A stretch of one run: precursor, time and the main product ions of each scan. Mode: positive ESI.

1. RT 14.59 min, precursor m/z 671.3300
467.809  1000
630.661  907
417.274  741
146.069  685
532.362  611
459.276  518
669.087  500
186.119  463
280.279  463
197.185  444

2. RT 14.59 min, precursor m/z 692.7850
449.314  1000
647.445  604
162.086  472
630.773  453
646.576  434
673.221  434
203.178  377
452.411  377
216.972  339

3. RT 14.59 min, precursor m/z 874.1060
874.094  1000
832.959  68
383.211  54
833.645  44
834.554  44
868.094  42
589.532  39
872.500  34
363.166  33
576.522  33

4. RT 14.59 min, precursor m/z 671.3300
230.156  1000
621.415  931
583.400  862
611.304  793
562.355  758
480.674  724
291.223  689
295.701  689
464.148  689
643.482  689

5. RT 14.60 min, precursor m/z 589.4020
556.955  1000
549.473  935
204.062  839
283.895  806
583.399  806
425.275  774
532.378  742
291.210  677
467.352  645
341.155  613

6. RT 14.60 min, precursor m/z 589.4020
148.987  1000
273.250  903
419.149  871
197.081  806
362.065  806
549.656  806
353.095  710
507.934  677
544.394  677
277.914  613

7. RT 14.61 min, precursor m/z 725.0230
214.157  1000
725.014  589
164.924  405
685.445  357
545.349  310
623.273  310
665.447  298
668.645  286
706.130  250
271.112  238

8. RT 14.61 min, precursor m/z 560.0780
426.283  1000
331.228  750
412.099  523
354.215  500
100.113  455
308.285  409
477.958  409

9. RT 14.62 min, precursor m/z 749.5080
749.501  1000
281.849  497
460.809  464
510.385  373
721.689  328
124.089  305
406.287  305
606.393  294
271.018  283
441.138  271

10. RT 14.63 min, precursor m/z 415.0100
326.968  1000
150.040  96
327.972  76
330.212  64
73.050  51
375.102  51
399.014  47
152.115  45
243.044  45
355.228  40

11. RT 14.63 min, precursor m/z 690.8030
369.226  1000
388.251  930
420.796  860
265.168  791
261.152  628
439.280  628
435.267  604
430.154  582
563.378  558
467.303  535

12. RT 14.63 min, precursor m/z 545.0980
376.953  1000
459.277  868
449.951  811
134.108  698
500.287  660
299.090  547
409.959  509
251.139  377
300.978  377
301.957  377

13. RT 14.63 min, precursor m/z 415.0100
326.969  1000
327.965  119
73.047  100
201.137  91
137.063  63
154.091  63
151.077  55
296.928  49
73.051  48
356.075  44

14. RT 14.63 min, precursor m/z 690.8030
555.387  1000
497.816  646
534.385  508
449.487  492
463.300  446
545.427  446
649.499  431
313.189  415
460.865  415
293.162  385

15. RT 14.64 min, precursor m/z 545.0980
256.079  1000
87.043  906
291.143  875
504.140  781
242.103  750
376.202  687
322.249  625
534.735  625
139.910  562
361.301  562

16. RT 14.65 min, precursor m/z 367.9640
326.967  1000
327.959  199
327.976  139
327.004  28
269.210  25

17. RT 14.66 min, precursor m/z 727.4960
727.506  1000
727.487  307
276.193  89
374.309  53
262.185  49
376.337  46
645.952  45
539.096  40
193.009  35
343.339  33

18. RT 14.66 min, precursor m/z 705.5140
670.590  1000
415.915  813
664.446  771
117.088  500
623.966  500
664.467  500
261.770  479
702.846  479
517.432  458
187.146  438

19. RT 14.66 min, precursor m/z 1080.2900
1062.713  1000
335.922  426
1044.638  382
271.173  368
1063.062  368
173.125  323
384.938  309
481.097  309
651.941  309
1007.729  294

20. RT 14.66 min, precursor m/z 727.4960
727.507  1000
374.301  118
262.179  93
231.140  51
276.194  47
503.828  46
615.074  30
686.462  28
701.423  27
281.049  24

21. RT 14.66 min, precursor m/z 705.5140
186.139  1000
491.136  763
369.397  684
227.195  658
555.847  658
187.146  605
309.272  579
447.305  579
479.355  579
168.067  527

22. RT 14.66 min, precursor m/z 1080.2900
299.692  1000
734.126  610
1036.314  593
878.062  559
1024.996  458
758.603  441
895.538  407
133.087  390
883.530  356
676.905  339

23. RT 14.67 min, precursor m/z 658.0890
109.106  1000
441.276  708
461.563  708
531.340  659
609.729  536
292.823  512
377.317  512
548.942  512
460.275  488
460.290  488

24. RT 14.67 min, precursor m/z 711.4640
711.471  1000
216.940  73
311.199  73
497.272  63
351.212  61
625.432  53
408.257  45
599.286  40
631.760  40
689.924  40

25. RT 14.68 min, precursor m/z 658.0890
535.325  1000
123.088  458
389.901  361
464.171  347
392.163  333
621.608  333
205.155  306
460.294  264
576.948  250

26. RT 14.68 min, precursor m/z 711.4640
711.471  1000
544.304  108
474.905  87
635.103  72
445.278  64
246.115  59
439.313  59
303.293  55
239.151  53
630.482  51

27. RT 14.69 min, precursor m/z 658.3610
133.090  1000
376.321  540
576.967  487
618.948  460
573.800  355
618.992  355
157.128  329
177.109  329
175.095  290
87.043  263

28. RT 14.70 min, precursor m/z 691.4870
169.048  1000
255.236  882
463.293  644
622.412  627
417.055  576
543.989  576
498.321  509
463.312  475
313.192  441
584.670  441

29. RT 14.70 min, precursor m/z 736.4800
736.487  1000
607.370  86
186.126  64
565.493  64
101.064  61
201.168  61
289.097  61
174.890  53
691.330  53
438.797  51

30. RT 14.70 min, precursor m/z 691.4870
468.811  1000
545.480  569
520.508  482
609.851  465
610.409  465
351.216  431
662.764  431
175.130  414
463.306  414
642.941  397

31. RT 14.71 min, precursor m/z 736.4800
736.489  1000
179.129  146
720.002  91
445.346  73
521.345  73
643.391  70
695.916  63
646.400  60
656.182  57
371.167  52

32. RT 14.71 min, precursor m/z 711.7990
653.526  1000
376.377  925
172.210  850
632.911  850
554.939  725
694.659  675
101.060  650
279.202  650
567.154  575
322.206  525

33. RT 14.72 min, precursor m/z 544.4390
233.085  1000
206.155  718
255.122  587
204.094  565
291.045  522
440.403  522
307.105  500
500.281  500
289.142  457
171.117  435

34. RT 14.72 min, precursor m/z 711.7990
711.808  1000
448.316  40
397.287  31
566.215  29
692.458  29
565.437  27
388.326  26
426.931  25
698.171  25
184.069  24

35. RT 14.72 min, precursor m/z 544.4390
268.761  1000
447.831  535
191.948  479
412.258  338
499.162  338
229.154  310
264.247  296
135.108  282
109.063  254
202.116  254

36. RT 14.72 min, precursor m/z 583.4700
371.223  1000
542.545  905
556.333  738
89.068  667
89.058  595
310.317  548
500.971  548
112.078  524
537.335  524
282.296  476

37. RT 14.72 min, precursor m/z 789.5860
789.584  1000
705.182  135
723.505  119
113.066  100
596.605  57
743.131  54
504.290  49
727.492  49

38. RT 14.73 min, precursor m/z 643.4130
601.080  1000
344.271  839
330.087  742
227.896  678
611.503  678
459.272  645
388.092  581
390.019  581
422.696  581
543.439  581

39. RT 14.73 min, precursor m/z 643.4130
643.416  1000
634.311  221
562.983  157
89.055  150
133.082  142
328.841  142
542.420  135
579.397  135
278.165  128
459.277  128

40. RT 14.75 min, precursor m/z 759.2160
505.322  1000
281.046  927
283.055  706
504.109  544
591.402  456
297.101  353
342.016  353
573.397  353
730.832  353
742.214  353

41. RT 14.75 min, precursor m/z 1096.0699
559.518  1000
560.525  217
560.505  102
560.547  53
894.819  34
987.712  23

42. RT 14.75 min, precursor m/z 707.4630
707.473  1000
663.454  234
101.098  71
157.100  67
137.100  63
465.140  57
506.847  57
545.367  57
233.958  50
131.085  48

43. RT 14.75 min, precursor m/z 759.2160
281.052  1000
431.093  941
504.114  832
506.501  495
282.069  482
505.103  436
221.085  386
371.117  386
759.225  356
223.070  307

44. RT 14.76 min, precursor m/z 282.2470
134.096  1000
203.056  1000
137.099  638
98.077  532
241.121  532
103.051  468
238.136  447
239.142  426
199.074  383
211.133  383

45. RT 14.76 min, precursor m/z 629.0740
629.071  1000
593.335  344
583.365  181
89.062  151
177.109  151
374.162  145
558.345  133
265.244  127
364.285  121
207.128  109

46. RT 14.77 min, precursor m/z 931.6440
931.645  1000
558.893  188
263.082  135
501.775  122
915.698  114
345.106  102
875.669  102
326.072  98
810.880  98
890.086  86

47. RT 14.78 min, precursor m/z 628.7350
177.113  1000
494.171  790
380.747  763
277.731  710
415.260  632
610.553  632
366.337  605
479.177  605
89.062  579
307.199  579

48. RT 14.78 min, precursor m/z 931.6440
931.646  1000
909.214  107
745.649  85
908.227  72
770.020  69
625.438  60
369.377  54
342.350  45
681.463  45
794.578  45

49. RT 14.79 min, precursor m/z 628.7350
300.282  1000
267.191  393
304.223  319
217.164  298
475.439  287
500.089  277
543.370  266
605.403  255
459.329  245
582.445  245

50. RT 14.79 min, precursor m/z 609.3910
355.090  1000
245.122  579
393.314  579
411.322  544
539.412  544
526.123  491
294.186  421
320.060  421
565.351  421
389.248  403

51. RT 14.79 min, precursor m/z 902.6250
902.622  1000
186.123  17
858.700  10
641.551  9
115.990  9
287.130  9
857.826  9
883.482  8
397.713  8
596.057  8

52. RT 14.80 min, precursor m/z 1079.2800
1079.296  1000
372.110  126
983.026  70
208.882  63
1037.232  56
771.895  51
373.102  49
992.929  49
62.041  46
959.837  46

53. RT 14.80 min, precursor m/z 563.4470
441.800  1000
505.351  532
524.269  494
100.114  481
209.121  304
362.888  291
237.107  279
308.165  266
440.902  266
479.243  266

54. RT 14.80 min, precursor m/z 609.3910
468.811  1000
605.327  784
591.381  608
350.804  568
605.548  549
497.279  529
351.715  510
528.181  510
605.287  470
434.766  431

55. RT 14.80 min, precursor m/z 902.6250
902.625  1000
886.607  10
875.594  10
546.121  8
668.953  8
840.942  8
472.710  7
478.429  7
740.467  7
531.475  7

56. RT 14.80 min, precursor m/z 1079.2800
1079.267  1000
824.484  25
1016.973  22
123.049  21
610.075  20
816.940  19
907.394  18
445.116  17
689.033  17
1021.131  17

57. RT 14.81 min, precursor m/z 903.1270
903.120  1000
896.117  25
391.781  24
585.847  12
436.127  12
857.736  12
276.194  11
95.071  10
523.121  10
605.557  10

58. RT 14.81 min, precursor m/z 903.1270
903.122  1000
627.816  25
533.832  16
696.810  14
609.926  12
761.585  12
783.407  12
891.624  12
703.549  11
535.336  10

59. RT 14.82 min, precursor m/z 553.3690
313.183  1000
263.200  141
553.371  108
314.182  98
516.709  79
417.186  74
286.127  67
474.103  60
491.505  60
64.976  50

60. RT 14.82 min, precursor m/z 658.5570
89.061  1000
634.885  939
516.132  849
490.262  727
133.083  697
330.017  667
133.090  636
614.386  606
459.285  576
177.107  545

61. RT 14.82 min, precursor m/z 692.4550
408.235  1000
647.505  750
434.305  682
490.267  659
145.019  546
346.051  546
415.313  546
391.334  523
610.945  523
371.153  477

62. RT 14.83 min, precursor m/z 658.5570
658.550  1000
209.126  391
562.374  391
320.275  283
320.254  250
616.970  189
149.132  176
133.088  169
236.953  162
459.295  162

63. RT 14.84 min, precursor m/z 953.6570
953.657  1000
585.340  111
823.557  66
894.826  59
640.120  57
869.638  54
946.385  52
355.020  41
753.469  41

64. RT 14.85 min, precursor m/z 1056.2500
1056.235  1000
823.246  107
694.858  73
822.545  70
640.269  68
466.000  56
290.029  54
1010.305  51

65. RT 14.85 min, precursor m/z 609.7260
383.171  1000
505.169  977
395.958  667
546.453  572
310.302  548
501.439  548
283.267  453
215.131  429
293.179  429
528.876  429

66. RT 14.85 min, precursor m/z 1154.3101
1154.294  1000
273.198  124
608.407  68
984.370  54
642.029  45
1122.250  41
1149.612  41
1133.445  37

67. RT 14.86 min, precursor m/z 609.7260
504.306  1000
327.342  931
374.189  931
563.275  931
569.372  862
310.311  828
411.079  724
469.224  724
329.058  690
237.121  621

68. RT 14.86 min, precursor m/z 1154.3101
801.309  1000
858.900  884
768.201  807
783.115  807
885.570  769
935.175  731

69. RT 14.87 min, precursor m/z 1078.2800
1078.266  1000
397.754  74
579.122  44
443.408  39
794.504  39
373.103  37
586.957  37
599.454  37
994.104  35

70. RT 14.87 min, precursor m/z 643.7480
643.757  1000
608.427  98
603.433  96
133.088  82
194.106  68
558.972  68
562.389  66
107.969  55
311.182  55
374.777  55

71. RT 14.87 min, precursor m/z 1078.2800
1078.280  1000
964.343  90
538.955  83
532.852  69
851.905  66
360.068  62
974.900  62

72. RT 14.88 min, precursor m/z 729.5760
560.497  1000
488.338  628
656.393  314
250.912  276
131.077  267
563.388  229
714.228  229
330.102  200
390.113  200
713.532  200

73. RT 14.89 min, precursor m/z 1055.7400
505.130  1000
1055.729  933
841.315  618
846.996  500
312.266  434
417.954  329
531.020  303
762.651  276
370.380  263
1039.274  263

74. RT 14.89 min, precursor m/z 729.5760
729.585  1000
687.569  65
100.113  58
305.257  48
389.247  46
352.159  43
522.689  43
609.390  43
711.133  41
317.242  39

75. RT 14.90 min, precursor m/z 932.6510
932.644  1000
856.181  86
846.289  46
785.174  38
447.984  27
681.518  27
732.053  27
766.387  26
605.361  25
681.681  21

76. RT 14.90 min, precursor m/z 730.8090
730.812  1000
648.954  216
345.224  208
349.308  185
394.358  185
461.238  177
186.126  169
270.131  169
653.898  169
703.492  169

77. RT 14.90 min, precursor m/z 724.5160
724.524  1000
171.122  334
165.171  330
402.755  167
226.257  152
273.106  108
538.271  108
628.622  108
429.091  103
281.046  98

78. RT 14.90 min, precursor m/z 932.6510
932.637  1000
816.193  45
920.121  41
832.495  33
777.548  29
714.492  25
910.908  24
221.081  22
203.087  21
285.040  21

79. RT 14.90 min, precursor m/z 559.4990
519.433  1000
333.043  308
477.391  183
138.052  158
247.092  158
305.104  150
371.228  150

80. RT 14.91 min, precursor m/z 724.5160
149.061  1000
233.190  1000
415.037  971
698.460  857
424.899  714
525.878  714
373.128  657
416.046  657
385.120  629
288.184  571

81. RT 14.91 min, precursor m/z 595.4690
283.171  1000
532.332  862
177.120  724
283.257  724
404.428  724
132.992  690
400.326  690
249.104  621
335.062  621

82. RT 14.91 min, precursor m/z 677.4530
677.446  1000
269.250  254
399.340  254
468.690  232
447.384  162
295.171  148
635.085  141
339.205  134
615.076  127

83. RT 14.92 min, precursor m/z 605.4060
372.168  1000
157.129  586
565.394  413
564.486  400
182.964  320
351.853  307
438.230  267
559.363  267
457.144  253
389.252  240

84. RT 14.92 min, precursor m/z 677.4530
565.436  1000
621.478  775
626.919  725
467.021  675
246.002  650
586.735  650
633.127  625
370.305  600
358.083  500
371.244  500

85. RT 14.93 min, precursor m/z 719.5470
719.548  1000
505.976  137
447.299  74
117.094  64
692.459  64
519.858  61
197.073  56
301.061  52
631.504  52
679.518  52

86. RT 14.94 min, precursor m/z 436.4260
354.379  1000
211.048  101
355.364  101
332.012  70
205.160  60
354.421  60
268.255  49
276.102  49

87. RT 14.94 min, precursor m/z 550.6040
279.148  1000
107.963  967
449.297  834
505.356  700
237.223  667
175.094  600
468.990  600
495.262  600

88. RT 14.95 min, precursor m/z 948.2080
948.220  1000
531.253  311
676.100  129
695.677  87
755.294  84
633.433  78
731.621  70
281.121  62
372.949  59
561.391  59

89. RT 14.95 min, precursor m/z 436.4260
354.376  1000
355.387  124
355.371  93
277.143  67
252.120  59
286.101  59
409.258  48
236.096  45

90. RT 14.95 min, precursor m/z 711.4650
670.535  1000
337.229  562
231.183  417
604.147  417
288.004  396
612.894  396
621.435  375

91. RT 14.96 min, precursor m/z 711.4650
456.267  1000
593.884  1000
117.095  881
627.339  881
257.155  810
196.135  786
509.424  786
516.220  667
672.492  619
125.133  476

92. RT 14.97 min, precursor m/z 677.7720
303.165  1000
556.829  696
296.325  518
623.377  482
140.030  446
296.258  446
615.030  411
267.109  375
371.332  375
129.105  357

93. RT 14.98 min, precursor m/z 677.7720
540.100  1000
532.457  853
411.061  525
347.053  475
565.293  459
534.098  443
531.453  393
594.903  344
277.923  328
661.409  328

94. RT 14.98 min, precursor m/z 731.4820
731.488  1000
569.874  80
334.238  48
265.169  46
426.161  46
695.736  46
130.089  41
291.214  41

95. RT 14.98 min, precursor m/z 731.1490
731.158  1000
435.074  71
547.347  71
504.831  56
695.377  56
361.887  53
585.272  51
691.602  51
213.758  48
359.218  48

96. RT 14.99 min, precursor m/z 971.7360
971.732  1000
663.447  55
621.443  48
740.031  48
253.117  46
718.908  46
816.538  43
807.434  41
953.752  41

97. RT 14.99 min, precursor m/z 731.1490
731.152  1000
711.493  77
284.243  60
679.491  57
606.949  40
562.989  37
81.031  35
351.159  35
561.823  35
100.112  33

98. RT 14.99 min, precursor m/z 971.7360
971.734  1000
744.566  203
630.374  89
957.133  82
871.706  79
677.450  75
337.212  72
792.900  72
581.916  66
767.270  66

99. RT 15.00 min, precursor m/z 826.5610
557.352  1000
273.178  276
265.194  244
343.014  244
564.390  213
386.371  181
207.093  173
456.393  173
703.058  173
194.196  165

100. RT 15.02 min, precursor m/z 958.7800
958.779  1000
727.504  116
508.027  89
838.221  81
954.927  73
331.726  53
487.338  51
117.093  48
309.099  48

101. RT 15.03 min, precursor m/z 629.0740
570.389  1000
545.074  949
444.720  846
89.057  641
611.923  641
351.232  615
600.857  615

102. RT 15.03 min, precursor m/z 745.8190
745.826  1000
160.992  95
282.047  81
339.056  72
417.012  69
697.533  69
666.392  66
482.837  64
193.112  61
425.856  61

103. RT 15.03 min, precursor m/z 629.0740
622.497  1000
582.232  800
478.722  784
625.925  550
615.047  417

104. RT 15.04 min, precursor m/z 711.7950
711.796  1000
549.247  698
542.431  276
415.258  270
302.910  221
376.122  208
281.194  184
428.410  141
455.315  141
500.338  141

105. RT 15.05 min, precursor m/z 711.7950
630.071  1000
339.265  886
626.421  543
226.961  514
333.222  514
345.920  514
578.323  514
668.447  514

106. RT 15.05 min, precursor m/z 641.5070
326.036  1000
641.500  918
384.307  730
100.110  649
497.145  649
253.136  541
623.056  513
233.178  487

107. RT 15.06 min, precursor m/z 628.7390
538.596  1000
544.503  454
455.381  433
460.098  433
400.761  268
601.099  268
625.905  258
341.880  247
618.763  247
549.461  237

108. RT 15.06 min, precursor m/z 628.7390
554.867  1000
612.470  528
371.139  486
177.114  431
133.095  403
507.878  375
561.365  347
197.079  333
415.260  333
409.267  292

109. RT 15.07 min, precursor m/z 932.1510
932.146  1000
242.073  20
747.191  17
635.262  14
608.602  12
423.428  9
897.776  9
514.563  8
660.352  8
325.209  7

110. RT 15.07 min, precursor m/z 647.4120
647.404  1000
478.346  393
629.412  359
436.773  348
577.369  326
614.746  314
603.396  269
82.036  236
429.271  236
601.371  225

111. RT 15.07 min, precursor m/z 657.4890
657.492  1000
628.768  436
385.359  118
101.053  100
629.413  100
404.069  95
617.549  95
221.133  91
628.736  91
629.430  91

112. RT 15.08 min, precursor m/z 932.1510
932.144  1000
868.865  12
879.766  12
671.466  12
757.980  10
214.135  10
661.358  10
358.150  9
892.321  9
294.191  7

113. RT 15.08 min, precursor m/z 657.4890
634.432  1000
322.901  649
490.235  579
629.100  456
504.349  403
594.053  403
641.442  403
372.177  386
592.572  386
628.747  386

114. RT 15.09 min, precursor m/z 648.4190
490.401  1000
570.365  750
369.371  704
629.097  659
250.212  591
241.221  568
541.939  568
572.515  545
164.919  477
418.965  477

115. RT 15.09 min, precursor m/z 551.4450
282.300  1000
296.297  643
510.288  643
150.063  476
268.261  476
294.696  476
422.097  476
207.134  453

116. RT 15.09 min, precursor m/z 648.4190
521.069  1000
269.245  800
475.344  667
620.410  489
578.843  444
581.368  444
556.298  422

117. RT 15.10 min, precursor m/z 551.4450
282.314  1000
282.287  861
268.249  528
369.261  528
384.164  417
469.227  375
296.290  347
379.239  333
394.068  333
256.264  319

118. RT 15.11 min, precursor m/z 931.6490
931.639  1000
767.198  21
925.149  13
913.961  12
724.535  11
898.483  11
159.134  10
653.894  10
562.211  10
786.502  9

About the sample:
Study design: Root exudates of about 19 cover crop species were profiled by untapped LC-MS/MS in data-dependent acquisition mode. Each species has about three replicates, alongside pooled QC and blank samples. The design supports comparing exudate profiles between species.
Preparation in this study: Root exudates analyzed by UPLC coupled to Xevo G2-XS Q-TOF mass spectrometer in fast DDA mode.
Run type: pooled QC
Project: CoverCrop RootExudates LCMS/MS DDA
